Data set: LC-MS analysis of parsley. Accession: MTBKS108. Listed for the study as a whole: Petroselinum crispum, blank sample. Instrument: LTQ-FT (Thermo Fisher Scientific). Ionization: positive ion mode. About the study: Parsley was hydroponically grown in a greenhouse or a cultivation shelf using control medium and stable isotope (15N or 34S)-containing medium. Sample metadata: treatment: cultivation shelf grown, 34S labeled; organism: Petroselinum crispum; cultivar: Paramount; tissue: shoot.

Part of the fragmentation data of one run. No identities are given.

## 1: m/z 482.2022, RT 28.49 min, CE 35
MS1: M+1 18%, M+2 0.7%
   Product m/z          int %
      166.0108            100
      186.0750              5
      230.8675              5
      320.2182              4
      400.1984              6
      407.0878             12
      464.1262             11

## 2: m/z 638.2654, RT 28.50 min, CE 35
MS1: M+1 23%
   Product m/z          int %
      293.1700             56
      296.7829             54
      320.9478             64
      339.0266            100
      404.2173             22
      472.6522             57
      475.9985             22
      504.4268             41
      558.2718             17
      594.4324             17

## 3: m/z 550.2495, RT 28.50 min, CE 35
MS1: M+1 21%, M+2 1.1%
   Product m/z          int %
      165.9996            100
      222.9138              5
      252.9580             10
      298.1774             21
      418.1375              6
      523.3830              3

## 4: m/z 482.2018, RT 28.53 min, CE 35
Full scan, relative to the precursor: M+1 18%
   Product m/z          int %
      166.0107            100
      319.2905              7
      320.1418              3
      400.1821              7
      449.9024              3

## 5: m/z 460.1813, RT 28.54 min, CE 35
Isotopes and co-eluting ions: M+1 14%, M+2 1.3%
   Product m/z          int %
      166.0363            100
      241.1151              3
      309.2112              4
      313.2805              9
      442.1381              6
      451.2192              6

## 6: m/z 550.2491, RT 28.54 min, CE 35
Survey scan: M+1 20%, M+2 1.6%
   Product m/z          int %
      166.0436            100
      222.8689              8
      252.9193             12
      298.1161             19
      418.0828              7
      460.1212              3
      532.2816              5

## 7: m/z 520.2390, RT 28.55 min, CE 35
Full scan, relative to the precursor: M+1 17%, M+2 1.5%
   Product m/z          int %
      166.0361            100
      326.1646             11
      391.2009             10
      398.6557              8
      433.9934              7
      474.2186              9
      476.4035             13
      492.1204              8
      502.3102             28
      511.9057              9

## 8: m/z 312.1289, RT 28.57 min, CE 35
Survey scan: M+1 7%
   Product m/z          int %
      231.0179             21
      248.8929             11
      259.1093              5
      276.8870            100

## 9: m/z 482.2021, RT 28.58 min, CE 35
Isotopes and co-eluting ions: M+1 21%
   Product m/z          int %
      165.9812            100
      220.0342              3
      320.1072              9
      349.3129              4
      350.2208              5
      399.9350              6
      435.9315              9
      464.3424              6

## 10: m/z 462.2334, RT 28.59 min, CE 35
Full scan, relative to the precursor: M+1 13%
   Product m/z          int %
      147.0016              4
      166.0361            100
      167.0944              7
      314.3252             18
      444.3012              4
      448.1107              3
      453.0311              4

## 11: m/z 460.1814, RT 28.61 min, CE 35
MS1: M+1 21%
   Product m/z          int %
      166.0058            100

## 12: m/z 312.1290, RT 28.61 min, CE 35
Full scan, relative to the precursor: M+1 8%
   Product m/z          int %
      230.9580             24
      249.1096              9
      259.1402              6
      276.8810            100

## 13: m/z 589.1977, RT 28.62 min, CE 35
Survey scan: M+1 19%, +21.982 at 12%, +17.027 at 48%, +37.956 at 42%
   Product m/z          int %
      287.2338             32
      326.1888             28
      396.3633             26
      422.7458             24
      461.2050             51
      473.3615             26
      525.3395             63
      543.0734             59
      545.1113             51
      570.1617            100

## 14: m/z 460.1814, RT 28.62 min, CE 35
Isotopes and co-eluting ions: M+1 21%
   Product m/z          int %
      166.0763            100
      167.0793             58
      212.9772             10
      276.8203              5
      291.1549              5
      314.0720             59
      417.1830             11
      425.3525              5
      438.2518             11
      443.2346             26

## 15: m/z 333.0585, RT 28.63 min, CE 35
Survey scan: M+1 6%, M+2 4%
   Product m/z          int %
      243.0945             11
      247.1527              7
      269.9954              6
      278.1017              6
      288.9942            100
      296.0338              9
      309.9338              8
      314.1081             33
      315.1348             28
      316.2335             22

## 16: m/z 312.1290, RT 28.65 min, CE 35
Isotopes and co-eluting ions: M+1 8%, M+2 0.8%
   Product m/z          int %
      230.9677             23
      249.1193              9
      259.1109              5
      276.9039            100

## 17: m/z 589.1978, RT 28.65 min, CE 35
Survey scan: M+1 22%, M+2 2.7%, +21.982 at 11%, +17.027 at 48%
   Product m/z          int %
      403.1078             31
      408.2754             71
      427.1995             43
      460.5356             55
      501.6940             63
      522.3597             30
      525.0806             45
      553.0882             33
      559.4268             38
      569.9631            100

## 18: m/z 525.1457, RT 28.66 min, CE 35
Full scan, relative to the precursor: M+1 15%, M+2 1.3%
   Product m/z          int %
      349.3548             50
      361.2354             69
      362.1941             88
      392.4772             73
      479.2244             35
      506.2993            100
      507.0114             54
      508.2830             58
      515.9467             65

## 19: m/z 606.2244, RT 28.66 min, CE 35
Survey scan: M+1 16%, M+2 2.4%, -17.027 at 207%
   Product m/z          int %
      410.9908            100
      424.0069             60
      488.0803             45
      531.7049             45
      540.5214             52
      553.1710             71
      556.8877             56
      562.9903             38
      583.6291             78
      588.2601             38

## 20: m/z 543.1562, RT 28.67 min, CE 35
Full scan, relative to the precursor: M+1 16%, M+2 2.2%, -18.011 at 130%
   Product m/z          int %
      215.2177             18
      311.9888             22
      315.0858             56
      338.1924             89
      396.0143             35
      410.3810             16
      413.1916             88
      479.1595             52
      514.9686             28
      524.8517            100

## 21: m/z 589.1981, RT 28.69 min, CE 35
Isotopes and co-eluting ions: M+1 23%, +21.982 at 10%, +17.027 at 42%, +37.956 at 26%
   Product m/z          int %
      294.2358             40
      295.1656             77
      345.0959             29
      427.4097             29
      479.1390             49
      507.3902             32
      540.4744             66
      542.9123             43
      570.2759             26
      571.3329            100

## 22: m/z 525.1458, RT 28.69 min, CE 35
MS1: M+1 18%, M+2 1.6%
   Product m/z          int %
      187.1071             63
      392.8922             88
      408.4457             63
      447.1618             75
      493.4562             81
      497.0825            100
      507.4005             82

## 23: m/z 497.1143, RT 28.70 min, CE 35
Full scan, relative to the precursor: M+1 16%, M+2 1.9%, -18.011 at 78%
   Product m/z          int %
      319.3215             69
      320.1879            100
      321.2156             48
      350.1285              4
      407.0950              9
      440.5360              5
      443.1915              5
      477.3371              9
      479.0340             22
      487.7586             13

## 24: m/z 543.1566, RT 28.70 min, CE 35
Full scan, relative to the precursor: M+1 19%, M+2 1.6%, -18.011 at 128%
   Product m/z          int %
      249.2469             15
      290.9428             24
      338.1058             34
      413.0817             23
      478.9971             22
      498.1359             14
      499.2656             15
      504.7827             26
      507.1005             29
      525.1675            100

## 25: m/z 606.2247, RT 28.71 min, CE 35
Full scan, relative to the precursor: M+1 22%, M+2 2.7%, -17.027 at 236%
   Product m/z          int %
      380.8831             68
      411.0478             51
      430.4431             51
      444.2286             47
      511.9816             96
      525.1616             77
      553.7201             55
      561.8304             81
      587.2998             55
      588.1207            100

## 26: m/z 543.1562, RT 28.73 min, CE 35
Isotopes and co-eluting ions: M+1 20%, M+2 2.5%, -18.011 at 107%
   Product m/z          int %
      229.2581              9
      338.0642             42
      350.0670             10
      396.1839             23
      413.3718              9
      440.4984             18
      478.8868             32
      482.3828             10
      524.4377             64
      525.2798            100

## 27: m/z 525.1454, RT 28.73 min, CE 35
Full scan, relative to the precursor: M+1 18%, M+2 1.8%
   Product m/z          int %
      151.0131             29
      481.4474             41
      489.1694             37
      507.4020            100

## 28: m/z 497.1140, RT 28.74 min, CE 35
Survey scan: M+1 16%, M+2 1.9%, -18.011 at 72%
   Product m/z          int %
      273.1554              4
      319.1711             98
      320.1925            100
      321.1574             48
      333.3228              3
      436.2209              3
      443.0977              9
      461.1072             20
      479.0138             75

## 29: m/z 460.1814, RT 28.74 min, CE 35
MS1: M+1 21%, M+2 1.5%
   Product m/z          int %
      166.0004            100
      167.0952             45
      213.0508             13
      291.0933              4
      314.1039             47
      375.2042              3
      417.1534              8
      438.1395              8
      442.6599              5
      443.2606             27

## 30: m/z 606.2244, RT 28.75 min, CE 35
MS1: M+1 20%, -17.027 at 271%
   Product m/z          int %
      312.2162             92
      373.3605             57
      414.9062             61
      440.2914             42
      474.2534             42
      541.1515             75
      544.6679             39
      552.5639             51
      569.4785             90
      588.3167            100
